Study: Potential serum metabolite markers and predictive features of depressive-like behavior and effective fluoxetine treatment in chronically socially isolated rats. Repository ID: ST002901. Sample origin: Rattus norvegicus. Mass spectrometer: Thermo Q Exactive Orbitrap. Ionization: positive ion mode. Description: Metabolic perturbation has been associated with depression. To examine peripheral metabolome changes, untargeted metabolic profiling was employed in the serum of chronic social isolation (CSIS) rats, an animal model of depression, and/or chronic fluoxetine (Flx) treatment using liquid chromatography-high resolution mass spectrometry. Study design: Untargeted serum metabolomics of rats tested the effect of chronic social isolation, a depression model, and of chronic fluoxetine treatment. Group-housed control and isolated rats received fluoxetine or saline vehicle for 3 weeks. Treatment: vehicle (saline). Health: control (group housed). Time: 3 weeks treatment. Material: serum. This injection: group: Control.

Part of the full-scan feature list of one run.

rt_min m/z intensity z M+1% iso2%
11.28 94.0618 5.2e6 - - -
11.28 116.0704 3.8e6 - - -
11.33 125.0757 5.0e6 - - -
11.33 132.0824 2.2e6 - - -
11.38 132.0766 4.3e8 1 0 -
11.38 83.0602 6.8e7 - - -
11.38 133.0798 1.9e7 1 9 -
11.38 175.1074 1.2e7 1 7 -
11.38 263.1455 9.3e6 - - -
11.38 64.0158 9.3e6 - - -
11.38 105.0417 5.6e6 - - -
11.38 114.0660 4.0e6 1 3 -
11.38 164.0290 2.9e6 - - -
11.44 90.9765 8.7e7 1 1 1
11.44 83.0602 6.8e7 1 0 -
11.44 136.0478 3.0e7 - - -
11.44 197.0893 5.5e6 1 5 -
11.44 219.0712 5.4e6 - - -
11.44 134.0185 2.4e6 - - -
11.44 155.0618 2.0e6 - - -
11.49 135.0026 2.3e6 - - -
11.55 226.9511 1.9e8 1 3 1
11.55 105.0422 1.7e8 1 5 -
11.55 90.9766 9.9e7 1 1 1
11.55 158.9639 7.5e7 1 2 1
11.55 362.9257 5.7e7 1 5 2
11.55 430.9132 5.6e7 1 6 2
11.55 294.9383 4.0e7 1 5 2
11.55 498.9005 3.8e7 1 8 3
11.55 132.0030 2.9e7 1 3 -
11.55 566.8877 2.9e7 1 9 3
11.55 634.8748 2.4e7 1 9 3
11.55 702.8620 1.7e7 1 11 3
11.55 770.8492 1.2e7 1 14 4
11.55 838.8363 8.7e6 1 14 5
11.55 240.9666 5.5e6 - - -
11.55 444.9285 4.1e6 1 8 -
11.55 804.8430 3.7e6 1 14 -
11.55 376.9411 3.1e6 1 9 -
11.55 736.8557 3.1e6 1 13 -
